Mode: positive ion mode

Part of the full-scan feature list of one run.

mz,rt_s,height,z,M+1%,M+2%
113.967,6,4.5e1,-,-,-
158.965,15,7.2e1,-,-,-
640.893,42,3.3e2,-,-,-
639.898,42,2.4e2,-,-,-
642.884,42,1.8e2,1,53,-
114.993,42,1.2e2,-,-,-
670.852,42,9.3e1,-,-,-
201.979,42,8.9e1,-,-,-
612.902,42,8.3e1,-,-,-
672.857,42,7.8e1,-,-,-
526.909,42,7.5e1,-,-,-
269.956,42,7.2e1,-,-,-
411.931,42,7.0e1,-,-,-
673.845,42,5.1e1,1,52,-
100.027,42,4.8e1,-,-,-
450.914,42,4.4e1,-,-,-
110.002,43,7.8e2,-,-,-
223.993,43,5.2e2,-,-,-
182.966,43,3.6e2,-,-,-
111.012,43,2.8e2,-,-,-
112.009,43,2.7e2,1,6,-
200.977,43,2.7e2,-,-,-
641.888,43,2.2e2,-,-,-
225.993,43,1.8e2,1,26,-
224.997,43,1.7e2,-,-,-
140.966,43,1.7e2,-,-,-
254.949,43,1.7e2,-,-,-
213.922,43,1.6e2,-,-,-
384.937,43,1.5e2,-,-,-
268.954,43,1.4e2,-,-,-
184.966,43,1.4e2,-,-,-
151.038,43,1.2e2,-,-,-
669.848,43,1.2e2,-,-,-
183.967,43,1.2e2,-,-,-
410.932,43,1.0e2,-,-,-
202.976,43,9.8e1,-,-,-
270.953,43,9.2e1,-,-,-
385.927,43,9.0e1,-,-,-
299.906,43,7.6e1,-,-,-
415.884,43,7.4e1,-,-,-
527.897,43,6.6e1,-,-,-
110.268,43,4.5e1,-,-,-
382.938,43,2.0e2,-,-,-
128.022,43,1.4e2,-,-,-
114.990,43,1.0e2,-,-,-
112.972,43,6.8e1,-,-,-
255.944,43,5.4e1,-,-,-
214.923,43,4.8e1,-,-,-
320.873,45,4.3e2,-,-,-
526.765,46,2.8e2,-,-,-
626.704,46,2.0e2,-,-,-
442.804,46,1.8e2,-,-,-
794.631,46,1.7e2,-,-,-
878.592,46,1.7e2,-,-,-
610.732,46,1.0e2,-,-,-
946.592,46,9.6e1,-,-,-
1030.537,46,8.0e1,-,-,-
696.683,46,7.7e1,-,-,-
780.654,46,7.5e1,-,-,-
358.847,46,7.1e1,-,-,-
1114.515,46,6.7e1,-,-,-
542.738,47,1.1e3,1,8,54
458.778,47,8.3e2,-,-,-
374.815,47,1.7e2,-,-,-
710.666,47,1.4e2,-,-,-
880.591,47,1.3e2,-,-,-
964.557,47,1.3e2,-,-,-
796.632,47,1.2e2,-,-,-
714.667,47,4.3e1,-,-,-
290.851,47,2.6e3,-,-,-
206.885,47,1.6e3,-,-,-
122.926,47,9.0e2,-,-,-
292.852,47,8.6e2,-,-,-
718.622,47,2.1e2,-,-,-
124.927,47,1.6e2,-,-,-
294.853,47,1.2e2,-,-,-
952.542,47,6.3e1,-,-,-
207.898,47,6.3e1,-,-,-
1210.447,47,4.8e1,-,-,-
251.037,48,3.2e2,-,-,-
175.122,49,3.7e2,-,-,-
348.782,49,1.2e2,-,-,-
184.076,49,1.0e2,-,-,-
484.710,49,1.0e2,-,-,-
187.033,49,6.5e1,-,-,-
130.048,50,5.6e2,-,-,-
310.822,50,1.5e2,-,-,-
305.140,50,1.1e2,-,-,-
418.929,50,4.6e1,-,-,-
258.117,51,8.8e1,-,-,-
131.058,51,6.9e1,-,-,-
148.060,51,5.5e2,-,-,-
104.072,51,1.7e2,-,-,-
102.057,51,1.1e2,-,-,-
149.067,51,6.1e1,-,-,-
455.124,53,5.1e2,1,16,-
219.034,53,1.1e2,-,-,-
138.058,54,1.9e2,-,-,-
293.067,55,6.0e2,-,-,-
116.071,55,3.8e2,-,-,-
263.022,55,3.6e2,-,-,-
161.095,55,6.3e1,-,-,-
111.047,55,4.6e1,-,-,-
247.049,55,4.4e1,-,-,-
489.201,56,1.2e2,-,-,-
325.117,56,8.6e2,1,15,-
543.140,56,8.3e2,1,22,-
343.132,56,3.9e2,-,-,-
127.041,56,3.8e2,-,-,-
335.071,56,2.9e2,-,-,-
705.193,56,2.9e2,-,-,-
145.053,56,2.5e2,-,-,-
685.254,56,1.8e2,-,-,-
109.031,56,5.9e1,-,-,-
348.076,57,5.9e2,-,-,-
276.127,57,2.7e2,-,-,-
147.082,57,1.2e2,-,-,-
277.115,57,8.6e1,-,-,-
383.088,57,3.9e2,-,-,-
476.166,57,1.0e2,-,-,-
867.271,57,9.3e1,-,-,-
712.207,57,8.8e1,2,46,-
541.147,57,6.5e1,-,-,-
783.222,57,6.4e1,-,-,-
883.268,57,6.0e1,-,-,-
1407.449,57,5.7e1,-,-,-
558.094,57,4.8e1,-,-,-
696.729,57,4.7e1,-,-,-
867.795,57,4.2e1,-,-,-
381.076,58,2.4e3,-,-,-
382.088,58,5.0e2,-,-,-
723.208,58,2.5e2,-,-,-
365.112,58,2.1e2,1,17,-
738.166,58,1.6e2,1,57,-
476.174,58,1.1e2,-,-,-
576.104,58,8.8e1,-,-,-
1066.333,58,4.8e1,-,-,-
448.177,58,4.6e1,-,-,-
414.060,58,4.1e1,-,-,-
365.116,58,1.9e2,1,18,-
396.042,59,8.0e1,-,-,-
859.131,59,5.3e1,-,-,-
837.151,59,5.2e1,-,-,-
517.023,60,4.3e1,-,-,-
460.215,60,8.9e1,-,-,-
118.090,61,8.3e1,-,-,-
275.997,62,5.3e1,-,-,-
277.975,66,6.8e1,-,-,-
277.036,67,5.5e1,-,-,-
118.088,77,1.2e2,-,-,-
348.078,78,5.8e2,1,18,-
277.036,78,6.6e1,-,-,-
219.105,78,6.4e1,-,-,-
146.095,78,5.3e1,-,-,-
161.096,79,6.5e1,-,-,-
185.010,80,1.4e2,-,-,-
150.062,85,1.3e2,-,-,-
133.036,85,7.9e1,-,-,-
141.965,87,5.2e1,-,-,-
169.018,88,1.4e2,1,10,-
141.025,88,4.0e1,-,-,-
242.997,89,7.8e1,-,-,-
449.983,89,5.5e1,-,-,-
143.039,89,4.3e1,-,-,-
337.096,89,2.6e2,1,25,-
437.981,89,1.2e2,-,-,-
139.005,90,1.5e2,-,-,-
337.602,90,8.8e1,-,-,-
157.016,90,5.2e1,-,-,-
111.011,90,4.3e1,-,-,-
129.020,90,1.4e2,-,-,-
438.985,90,1.0e2,-,-,-
322.091,90,4.3e1,-,-,-
141.965,92,5.4e1,-,-,-
130.053,96,6.3e1,-,-,-
158.965,103,5.0e1,-,-,-
141.963,104,6.8e1,-,-,-
322.092,109,1.5e2,2,27,-
332.142,110,1.9e2,-,-,-
182.083,113,4.2e2,-,-,-
165.057,113,2.9e2,1,14,-
136.079,113,1.5e2,-,-,-
613.169,113,1.3e2,-,-,-
308.088,113,5.4e1,-,-,-
147.051,113,4.8e1,-,-,-
355.085,113,4.1e1,-,-,-
307.086,113,2.2e2,2,30,-
101.025,113,1.4e2,-,-,-
484.127,113,6.9e1,-,-,-
289.983,114,7.5e1,-,-,-
348.082,117,1.4e2,-,-,-
132.105,118,2.4e2,1,11,-
158.963,118,4.5e1,-,-,-
268.102,119,1.2e3,-,-,-
269.114,119,2.3e2,1,16,-
136.064,119,2.1e2,-,-,-
152.060,122,6.4e1,-,-,-
132.103,123,3.7e2,1,12,-
141.962,126,4.9e1,-,-,-
113.968,127,4.3e1,-,-,-
